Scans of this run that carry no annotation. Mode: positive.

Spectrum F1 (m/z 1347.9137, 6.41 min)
495.2667,0.03
552.3253,0.02
607.3926,0.02
609.1733,0.02
685.4350,1.00
685.5933,0.02
686.4362,0.48
687.4377,0.16

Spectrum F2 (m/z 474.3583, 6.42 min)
125.9854,0.90
159.0736,0.61
166.9350,0.80
218.9234,1.00
232.8522,0.63
238.8613,0.73
275.0957,0.64
286.0163,0.61
292.9138,0.66
303.1698,0.66
303.3015,0.86
315.1727,0.64
320.1424,0.71
348.1945,0.71
414.1633,0.70
436.1081,0.63
457.3160,0.75
471.3181,0.68

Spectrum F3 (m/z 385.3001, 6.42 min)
109.0696,0.37
109.1049,0.92
160.9997,0.60
163.0466,0.37
178.9308,0.58
210.0973,0.90
240.1642,0.96
243.1561,0.77
246.1227,0.77
248.0844,0.77
252.9323,0.71
306.1818,0.71
309.2031,0.83
310.2139,0.62
335.1935,0.65
340.0463,1.00
343.1804,0.92
374.2453,0.79

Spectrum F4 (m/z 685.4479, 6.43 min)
184.8980,0.67
201.0914,0.60
284.0439,0.64
290.7650,0.62
330.6794,0.71
439.2075,0.80
441.2144,0.74
458.2017,0.77
481.8281,0.67
496.2738,1.00
572.4833,0.60
582.6282,0.87
635.7574,0.62
666.3126,0.74
682.4597,0.71
683.2010,0.69
683.7452,0.65
683.8723,0.64

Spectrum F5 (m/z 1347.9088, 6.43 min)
685.4344,1.00
686.4357,0.43
687.4398,0.13

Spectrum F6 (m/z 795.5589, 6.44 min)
132.9186,0.64
133.9762,0.64
147.1175,0.68
226.9556,0.55
282.1819,0.54
335.1242,0.55
374.7883,0.52
411.8860,0.55
413.9972,0.61
460.1763,0.62
536.9191,0.52
549.4943,0.52
572.8738,0.54
682.4365,0.67
684.1273,0.51
685.4280,1.00
686.4418,0.64
687.4453,0.52

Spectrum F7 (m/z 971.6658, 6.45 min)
121.0376,0.03
226.9526,0.04
276.8083,0.03
291.8248,0.03
307.2100,0.03
309.1404,0.03
309.2052,0.14
310.2150,0.04
462.0825,0.03
514.1801,0.03
573.6697,0.03
660.5491,0.03
685.4333,1.00
685.5961,0.05
686.4374,0.39
687.3466,0.03
687.4412,0.17
871.6353,0.03

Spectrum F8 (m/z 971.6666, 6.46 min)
107.9688,0.02
151.1375,0.03
277.1730,0.02
309.1312,0.02
309.1704,0.02
309.2043,0.07
310.2042,0.03
311.2063,0.02
629.3159,0.02
662.9203,0.02
683.1081,0.02
683.9601,0.02
685.4333,1.00
686.4380,0.39
687.4390,0.13
688.4476,0.03

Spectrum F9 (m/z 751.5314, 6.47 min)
194.9665,0.34
302.1867,0.56
309.2057,0.44
311.9167,0.37
333.0583,0.36
349.9649,0.37
389.1884,0.40
421.1965,0.42
438.2225,0.34
443.1484,0.49
448.1819,0.35
465.1814,0.34
469.3503,0.34
611.0818,0.48
612.7805,0.39
685.4233,1.00
693.3785,0.39
709.3813,0.40

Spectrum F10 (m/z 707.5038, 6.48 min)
229.0354,0.41
349.4028,0.63
349.8754,0.40
357.3606,0.48
369.8576,0.39
383.1379,0.44
440.2045,0.49
467.2699,0.41
480.2439,0.41
486.9711,0.43
495.2720,1.00
550.3583,0.41
629.8801,0.44
661.4554,0.45
661.7523,0.46
692.9277,0.42
699.2183,0.40
705.5080,0.51

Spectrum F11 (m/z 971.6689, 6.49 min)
233.1501,0.10
260.8915,0.10
267.1296,0.13
291.0979,0.09
309.1335,0.17
309.2033,0.13
311.2526,0.16
382.8341,0.09
506.3712,0.09
585.8807,0.09
601.5444,0.10
645.8544,0.10
685.4332,1.00
686.4333,0.50
687.4374,0.17
689.3854,0.09
702.4271,0.11
969.6277,0.13

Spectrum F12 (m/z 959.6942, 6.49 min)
85.0804,0.15
214.0421,0.15
295.1186,0.17
297.2351,0.50
298.2405,0.17
301.1367,0.12
309.1949,0.12
557.8683,0.12
566.1015,0.14
595.2542,0.14
685.4289,1.00
686.2900,0.12
686.4415,0.72
687.4045,0.15
687.4472,0.18
688.4503,0.13
727.4861,0.12
857.6840,0.14

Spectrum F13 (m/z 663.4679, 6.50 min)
251.0465,0.07
307.1112,0.11
308.1158,0.06
327.0764,0.35
328.0808,0.08
383.1398,0.70
384.1454,0.20
439.2034,0.85
440.2042,0.22
495.2652,1.00
496.2673,0.29
497.2734,0.08
551.3296,0.46
552.3259,0.18
607.3923,0.16
608.3913,0.09
609.4028,0.05
663.4614,0.76

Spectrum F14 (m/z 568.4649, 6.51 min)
97.1136,0.33
102.0937,0.36
109.1009,0.37
110.9526,0.34
123.1214,0.58
185.2122,0.33
236.1287,0.35
246.1167,0.29
285.2361,0.28
301.0909,0.33
311.2940,0.52
312.2953,0.56
313.3242,0.34
323.0443,0.32
330.3143,0.29
331.9078,0.33
368.3459,1.00
369.3562,0.56

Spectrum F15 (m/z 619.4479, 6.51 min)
57.9771,0.82
297.2046,0.71
318.8690,0.89
328.8979,0.67
365.9828,0.62
369.1652,0.69
378.8143,0.73
404.2356,0.62
407.2504,0.76
408.7539,0.62
437.1981,0.89
438.0516,0.85
438.2058,0.73
449.3878,0.95
475.4973,0.65
533.9031,1.00
616.3816,0.67
616.4656,0.80

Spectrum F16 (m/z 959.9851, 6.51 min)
246.8760,0.29
295.1460,0.18
297.2370,0.39
297.8946,0.19
299.2151,0.19
300.2040,0.21
301.1400,0.25
333.6833,0.19
352.1725,0.20
357.1349,0.17
407.2102,0.22
577.6815,0.17
685.3414,0.17
685.4331,1.00
686.4534,0.33
687.4254,0.24
725.6514,0.19
743.4518,0.17

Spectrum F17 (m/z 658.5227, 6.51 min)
97.1096,0.20
251.0472,0.28
307.1137,0.46
326.9373,0.16
327.0749,0.33
329.0820,0.17
348.3619,0.17
359.2670,0.17
383.1409,1.00
439.2029,0.71
440.1828,0.18
464.5248,0.16
495.2635,1.00
527.7722,0.17
551.3251,0.77
551.4280,0.20
607.4100,0.46
655.0776,0.18

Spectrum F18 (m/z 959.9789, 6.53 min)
106.0705,0.34
158.9709,0.30
183.8389,0.33
186.1235,0.32
208.8964,0.35
229.0024,0.35
236.2083,0.29
247.8591,0.37
297.0835,0.34
298.2487,0.50
495.2588,0.33
568.0925,0.29
579.1274,0.29
599.0872,0.31
685.4338,1.00
686.4296,0.81
687.4099,0.60
692.7186,0.30

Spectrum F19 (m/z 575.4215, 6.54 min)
289.1387,0.56
321.2335,0.58
342.2524,0.53
353.1819,0.53
355.8312,0.52
359.6861,0.75
376.7179,0.56
393.1874,0.77
393.1972,0.64
393.2091,0.97
426.0304,0.88
431.3958,0.59
476.1184,1.00
479.6513,0.58
509.8889,0.69
547.3466,0.53
559.9531,0.55
573.2369,0.58

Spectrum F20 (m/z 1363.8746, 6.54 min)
376.2236,0.16
382.1960,0.16
440.2583,0.21
551.3490,0.16
607.3972,0.16
668.2556,0.16
685.4313,0.16
687.4485,0.16
696.6635,0.17
701.4144,1.00
702.4118,0.67
703.4106,0.28
704.3859,0.21
789.6910,0.15
827.6885,0.16
927.9824,0.16
1093.1423,0.20
1156.0829,0.17

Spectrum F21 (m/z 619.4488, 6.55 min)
135.0221,0.75
184.0172,0.67
186.0884,0.64
237.1302,0.66
246.0983,0.84
249.1268,0.82
297.1227,0.72
335.1578,0.62
392.0605,0.72
422.2025,0.70
429.1874,0.67
438.2273,0.69
442.5166,0.62
502.1530,0.62
533.3936,1.00
617.1437,0.69
617.4702,0.66
617.5146,0.66

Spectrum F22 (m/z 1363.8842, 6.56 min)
248.7971,0.08
399.2378,0.09
424.0120,0.10
491.0297,0.08
507.7300,0.08
537.3679,0.08
551.3354,0.08
569.0469,0.08
576.9794,0.08
618.0192,0.08
645.3751,0.08
663.4748,0.10
680.4120,0.08
685.4282,0.18
701.4129,1.00
702.4111,0.48
761.6668,0.09
835.7020,0.08

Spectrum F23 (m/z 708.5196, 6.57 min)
160.0267,0.48
269.0625,0.34
347.2527,0.34
383.1490,0.36
384.1404,0.40
437.9607,0.41
439.1972,1.00
439.2422,0.35
440.2063,0.66
475.1509,0.37
495.2642,0.58
523.8026,0.39
542.3761,0.36
543.7629,0.36
552.3343,0.72
607.4027,0.80
608.3719,0.36
663.4697,0.49

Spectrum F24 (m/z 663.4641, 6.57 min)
147.1144,0.09
251.0471,0.11
307.1073,0.16
327.0779,0.46
363.1736,0.05
383.1395,0.71
384.1431,0.12
439.2037,1.00
440.2050,0.30
441.2109,0.06
495.2651,0.96
496.2676,0.31
497.2719,0.06
551.3283,0.53
552.3311,0.19
607.3897,0.18
608.3895,0.08
663.4630,0.09

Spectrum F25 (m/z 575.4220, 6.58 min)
133.0887,0.51
151.9658,0.57
158.9609,0.47
159.0889,0.71
200.1220,0.47
335.1685,0.67
338.1813,0.57
349.2394,0.51
349.9279,0.70
363.8806,0.67
375.1975,0.57
392.2770,0.53
393.2177,1.00
407.6685,0.46
417.3131,0.63
515.5991,0.57
556.5909,0.54
573.5229,0.60

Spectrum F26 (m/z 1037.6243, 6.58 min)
226.0813,0.20
282.8749,0.17
371.1797,0.20
372.1543,0.17
373.2675,0.22
374.3020,0.15
376.1040,0.16
376.3156,0.44
377.2628,0.15
377.3345,0.18
586.1655,0.18
616.2388,0.16
665.4495,0.15
670.0782,0.24
685.4424,1.00
686.4393,0.44
687.4222,0.25
705.5751,0.17

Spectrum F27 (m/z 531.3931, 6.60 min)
53.9809,1.00
259.1327,0.58
265.0451,0.63
273.1747,0.46
315.2187,0.70
325.7326,0.52
332.1615,0.52
342.1342,0.49
342.2520,0.66
371.4438,0.59
383.3092,0.53
398.0051,0.61
400.2955,0.66
408.3031,0.62
467.4848,0.56
471.8628,0.52
487.3223,0.59
510.4772,0.51

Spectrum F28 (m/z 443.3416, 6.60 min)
127.0780,0.32
154.9612,0.32
175.0176,0.46
198.1333,0.45
213.1897,0.30
232.0300,0.31
278.0714,0.29
325.1478,0.42
326.1581,0.44
337.1385,0.37
341.0969,0.31
342.0058,0.32
352.6772,0.78
353.1873,1.00
353.6765,0.70
368.7444,0.29
392.6944,0.35
400.0805,0.31

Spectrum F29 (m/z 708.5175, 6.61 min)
246.0260,0.62
251.0620,0.80
295.0980,0.58
353.8962,0.61
383.1288,0.64
439.2010,0.76
440.1922,1.00
459.8094,0.66
495.2638,0.70
496.2574,0.58
551.3273,0.66
553.3315,0.62
581.0921,0.73
607.3947,0.68
608.3730,0.93
608.4050,0.88
609.3994,0.84
664.4641,0.66

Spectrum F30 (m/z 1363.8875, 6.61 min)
439.2060,0.10
441.2940,0.10
540.8603,0.10
551.3156,0.14
551.3716,0.11
566.3049,0.11
614.2189,0.10
685.4399,0.25
686.4166,0.09
701.4077,1.00
701.7728,0.10
702.4156,0.33
703.4241,0.11
703.9837,0.10
704.4370,0.10
704.4749,0.10
918.5955,0.09
1153.9913,0.10

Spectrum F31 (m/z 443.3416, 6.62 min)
184.1167,0.64
202.0889,0.78
222.0264,0.72
238.0008,0.74
245.9167,0.87
249.0289,0.62
264.0254,1.00
273.0529,0.81
280.0649,0.65
287.0472,0.78
295.1560,0.62
330.7700,0.65
331.8024,0.62
346.0105,0.75
354.1732,0.93
354.6729,0.78
399.1971,0.61
403.2036,1.00

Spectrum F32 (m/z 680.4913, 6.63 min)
116.1096,0.17
185.1227,0.17
327.0858,0.27
359.1158,0.18
374.1298,0.18
383.1401,0.66
394.2222,0.19
439.2025,1.00
440.2089,0.28
443.2109,0.18
495.2646,0.97
496.2743,0.60
551.3242,0.67
552.3292,0.33
553.3361,0.29
607.3881,0.83
608.8246,0.19
678.4598,0.19

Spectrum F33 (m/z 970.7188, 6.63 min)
251.1502,0.17
286.0096,0.16
303.1595,0.15
304.2989,0.22
305.2380,0.16
308.1247,0.14
309.1772,0.14
310.2289,0.19
311.2666,0.14
312.3503,0.19
313.2148,0.16
421.2411,0.17
685.4307,1.00
686.4382,0.46
686.5867,0.14
687.4338,0.16
688.4429,0.15
688.9617,0.14

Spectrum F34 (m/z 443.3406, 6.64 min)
159.1187,0.54
191.1434,0.50
198.9745,0.41
247.0415,0.41
252.0119,0.41
260.7209,0.50
261.1356,0.50
264.0378,0.49
266.0244,0.46
266.1023,0.49
268.7745,0.48
278.0818,0.42
325.1472,0.52
352.6800,1.00
353.1747,0.96
353.6772,0.43
416.1989,0.43
441.3146,0.41

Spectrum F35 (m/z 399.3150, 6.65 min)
100.9537,0.61
107.0853,1.00
173.0902,0.54
176.8999,0.72
177.0058,0.71
195.1108,0.59
208.0396,0.62
217.0984,0.66
218.1025,0.56
251.0012,0.66
255.9864,0.56
338.0269,0.75
347.1441,0.66
352.3588,0.64
352.6812,0.93
353.1700,0.62
355.2789,0.82
358.1508,0.59

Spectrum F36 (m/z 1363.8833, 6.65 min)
158.9656,0.07
288.9317,0.10
425.8940,0.07
452.8112,0.10
482.8201,0.08
592.3212,0.12
608.7604,0.09
659.5007,0.11
662.3763,0.08
685.4336,0.11
687.4263,0.08
701.4044,1.00
702.4117,0.50
703.2599,0.08
703.3961,0.24
704.6804,0.09
1122.4457,0.08
1251.1917,0.08

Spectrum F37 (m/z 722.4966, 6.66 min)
251.0429,0.03
277.1295,0.04
392.7178,0.03
439.1977,0.05
495.2646,0.10
496.2639,0.05
499.2835,0.05
540.6933,0.04
552.3063,0.04
607.3795,0.04
657.8559,0.03
663.4337,0.05
682.4467,0.04
683.9374,0.04
685.4324,1.00
686.2787,0.05
686.4390,0.33
703.4373,0.04

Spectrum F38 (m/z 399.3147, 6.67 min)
121.1012,0.60
129.0216,0.76
129.8867,0.66
147.1079,0.77
148.1259,0.73
215.2317,0.76
224.0149,0.71
262.0597,0.63
264.0482,0.66
265.0873,0.66
280.0698,1.00
281.0565,0.63
291.0726,0.66
331.1431,0.61
353.6823,0.80
354.1734,0.69
360.1501,0.86
391.1028,0.61

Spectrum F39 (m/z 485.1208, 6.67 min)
78.8930,0.83
105.0704,1.00
129.9956,0.92
133.0885,1.00
191.0787,0.89
197.1038,0.72
200.1415,0.94
210.0282,0.66
261.2581,0.87
301.0943,0.64
318.2011,0.81
327.8519,0.62
337.2117,0.74
362.1093,0.87
437.3187,0.87
445.3296,0.72
457.9123,0.70
461.3387,0.66

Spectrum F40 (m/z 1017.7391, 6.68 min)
129.9819,0.12
138.1504,0.14
236.8325,0.14
287.1317,0.14
354.2371,0.23
355.0017,0.12
355.0692,0.12
355.2817,1.00
356.2828,0.39
357.1487,0.17
360.3730,0.13
489.2971,0.15
538.1422,0.16
607.3966,0.13
685.4293,0.40
686.4041,0.23
686.4214,0.13
687.4464,0.13

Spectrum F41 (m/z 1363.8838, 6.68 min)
226.9467,0.22
361.1518,0.21
387.2236,0.20
396.7674,0.22
545.2527,0.19
551.3262,0.34
555.1309,0.19
618.1632,0.24
641.9150,0.24
663.4454,0.20
686.4441,0.24
694.6260,0.21
701.4056,1.00
702.4131,0.78
703.0284,0.19
703.4138,0.50
858.6808,0.27
966.6887,0.23

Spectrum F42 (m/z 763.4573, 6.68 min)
97.0704,0.33
100.0739,0.25
261.7312,0.25
288.9172,0.25
344.9896,0.23
385.1702,0.20
399.2689,0.29
430.7632,0.20
438.8100,0.20
481.2475,0.27
496.8322,0.25
511.3141,0.23
574.7861,0.22
631.2093,0.25
647.3979,0.21
685.4338,1.00
686.4443,0.88
687.5261,0.21

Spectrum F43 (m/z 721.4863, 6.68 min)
283.2764,0.09
296.9060,0.08
380.4157,0.09
434.2027,0.08
439.2066,0.22
468.8543,0.08
489.7859,0.08
495.2640,0.20
497.2803,0.09
558.5077,0.07
605.2991,0.09
617.2465,0.07
645.8542,0.08
663.4504,0.10
683.0922,0.09
685.4321,1.00
685.5966,0.08
721.4816,0.23

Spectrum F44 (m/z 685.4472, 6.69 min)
383.1507,0.50
384.1532,0.86
385.1312,0.55
389.1804,0.45
479.5811,0.49
497.2735,1.00
525.6618,0.47
553.3223,0.61
599.2424,0.45
618.1418,0.59
620.3160,0.46
625.4720,0.47
627.7239,0.48
637.4526,0.55
671.7684,0.48
682.8685,0.51
682.9473,0.70
683.4332,0.54

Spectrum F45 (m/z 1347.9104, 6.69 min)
685.4343,1.00
686.4382,0.54
687.4374,0.13
688.4391,0.02

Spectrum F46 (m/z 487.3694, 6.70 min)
76.1072,0.86
124.9622,0.70
125.1247,0.82
158.1362,0.86
177.0404,0.79
200.9419,0.98
223.0954,0.63
238.7415,0.68
260.1623,0.72
269.0293,0.93
275.2708,0.77
278.9417,0.65
309.0478,0.79
340.1823,0.61
341.2403,0.61
343.0737,0.75
458.2531,1.00
485.1046,0.79

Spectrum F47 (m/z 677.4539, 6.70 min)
119.0924,0.13
290.0970,0.15
323.0764,0.14
383.1447,0.26
384.1458,0.19
416.0085,0.13
439.2039,0.58
440.2154,0.27
495.2637,1.00
495.3271,0.14
496.0162,0.14
496.2664,0.18
551.3250,0.70
552.3340,0.25
607.3916,0.37
663.4493,0.18
675.3532,0.13
677.4483,0.49

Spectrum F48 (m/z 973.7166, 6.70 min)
102.0828,0.17
107.9667,0.15
129.9865,0.16
145.0392,0.19
226.9665,0.20
262.1854,0.16
269.8690,0.15
309.1108,0.14
309.1423,0.20
309.2123,0.17
311.2556,0.78
312.2554,0.51
313.1093,0.15
313.1973,0.15
493.2983,0.16
685.4288,1.00
686.4318,0.30
687.4413,0.50

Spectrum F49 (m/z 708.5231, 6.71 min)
203.9522,0.51
260.9751,0.40
308.1388,0.40
326.0058,0.42
327.0963,0.45
383.1459,0.86
439.2040,0.73
440.1932,0.49
495.2708,0.93
495.3205,0.41
498.2750,0.44
551.3176,0.99
607.3881,0.90
608.3972,1.00
609.4045,0.50
663.4405,0.54
687.4763,0.63
697.8242,0.43

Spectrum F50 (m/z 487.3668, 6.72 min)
107.0895,1.00
111.0385,0.81
135.0820,0.72
193.0895,0.81
233.0648,0.54
235.0379,0.72
237.7798,0.58
274.8878,0.68
296.8030,0.79
306.0669,0.77
332.1578,0.58
332.9272,0.46
345.7736,0.56
421.3717,0.42
442.2100,0.77
443.8312,0.33
455.2244,0.46
485.3470,0.49

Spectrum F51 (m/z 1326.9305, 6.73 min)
134.9987,0.15
226.1198,0.17
363.1931,0.14
437.0063,0.14
440.2142,0.14
455.1140,0.13
495.2562,0.30
495.2635,0.49
496.2664,0.25
497.2708,0.18
541.9902,0.16
551.3236,0.43
552.3394,0.28
607.3900,1.00
608.3942,0.30
663.4509,0.68
664.4512,0.39
685.4434,0.23

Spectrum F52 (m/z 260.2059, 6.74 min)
137.0298,0.19
171.0826,0.23
178.1092,0.20
184.1114,0.23
190.1307,0.20
203.1429,0.28
208.9422,0.19
212.1365,0.20
220.1680,0.20
227.2587,0.21
230.0848,0.20
230.1607,0.21
234.2332,0.19
243.0135,0.24
244.1681,1.00
245.1731,0.48
245.2089,0.26
246.1822,0.19

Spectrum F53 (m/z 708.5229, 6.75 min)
319.6798,0.23
355.0842,0.28
363.1791,0.23
383.1404,0.35
384.1320,0.23
439.0185,0.25
439.2011,0.52
440.1921,0.37
441.2148,0.28
473.7498,0.23
495.2558,0.93
496.2636,0.47
546.4850,0.23
551.3333,0.71
552.3284,0.47
607.3952,1.00
608.3957,0.39
669.4675,0.23

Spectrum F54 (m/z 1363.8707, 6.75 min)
262.2499,0.11
265.9598,0.17
311.1367,0.12
419.7435,0.13
457.1206,0.15
479.1193,0.14
565.1453,0.12
587.1966,0.25
685.4109,0.13
691.4039,0.15
701.4056,1.00
701.5095,0.14
701.8838,0.14
702.4058,0.61
703.4106,0.27
704.3973,0.21
705.4263,0.12
790.5854,0.12

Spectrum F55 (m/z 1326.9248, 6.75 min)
334.2469,0.11
350.1249,0.14
439.2021,0.12
465.8253,0.13
494.2183,0.11
495.2609,0.54
496.2647,0.26
551.3305,0.36
552.3362,0.29
553.3428,0.17
607.3970,1.00
608.3865,0.32
609.4029,0.15
663.4528,0.33
664.4537,0.45
665.4637,0.13
685.4144,0.13
686.3890,0.12

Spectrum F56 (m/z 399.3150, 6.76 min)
119.0860,0.29
131.0507,0.27
135.0798,0.35
161.1388,0.29
171.0020,0.25
173.1183,0.30
191.1459,1.00
210.0341,0.24
223.9972,0.29
256.1109,0.44
264.0386,0.27
271.2113,0.29
276.0674,0.25
291.0674,0.30
352.6807,0.25
353.6756,0.32
353.7804,0.31
364.0854,0.25

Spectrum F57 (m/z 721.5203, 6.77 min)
217.0870,0.04
290.8060,0.03
352.8377,0.04
375.4556,0.03
383.1575,0.04
442.1435,0.03
444.3098,0.03
496.2607,0.04
561.0743,0.03
578.3658,0.03
607.3853,0.04
663.4269,0.04
672.4653,0.03
682.9577,0.03
684.4353,0.05
685.3190,0.04
685.4337,1.00
686.4685,0.04

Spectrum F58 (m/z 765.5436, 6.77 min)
89.0582,0.20
242.1549,0.14
262.9854,0.14
374.2975,0.14
401.1723,0.14
432.2559,0.18
435.8800,0.14
438.2809,0.13
482.3967,0.17
496.2514,0.14
497.2672,0.15
605.3728,0.14
666.3016,0.16
685.4365,1.00
686.4297,0.45
687.4273,0.14
688.7743,0.16
747.3776,0.13

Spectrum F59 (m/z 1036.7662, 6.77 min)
220.9958,0.07
293.7458,0.07
357.9780,0.06
361.4206,0.07
370.2100,0.06
374.3018,1.00
375.2466,0.11
375.3040,0.43
377.1666,0.09
377.2584,0.07
377.3167,0.06
378.1716,0.06
387.1729,0.06
416.2970,0.07
660.0742,0.06
685.4164,0.10
686.4405,0.14
716.8856,0.06

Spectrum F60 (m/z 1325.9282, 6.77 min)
372.8032,0.17
439.2053,0.29
495.2624,0.83
495.3270,0.16
496.2677,0.19
496.4820,0.18
497.2829,0.24
511.6655,0.18
551.3307,0.80
552.3251,0.37
607.3896,0.87
608.4005,0.34
609.3953,0.25
660.4629,0.16
663.4513,1.00
664.4492,0.56
665.4651,0.22
685.4426,0.27

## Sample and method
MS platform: maXis
Extract: methanol
Run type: standard
Dose: 10 µM
Data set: NIH Pharmacologically Active Library
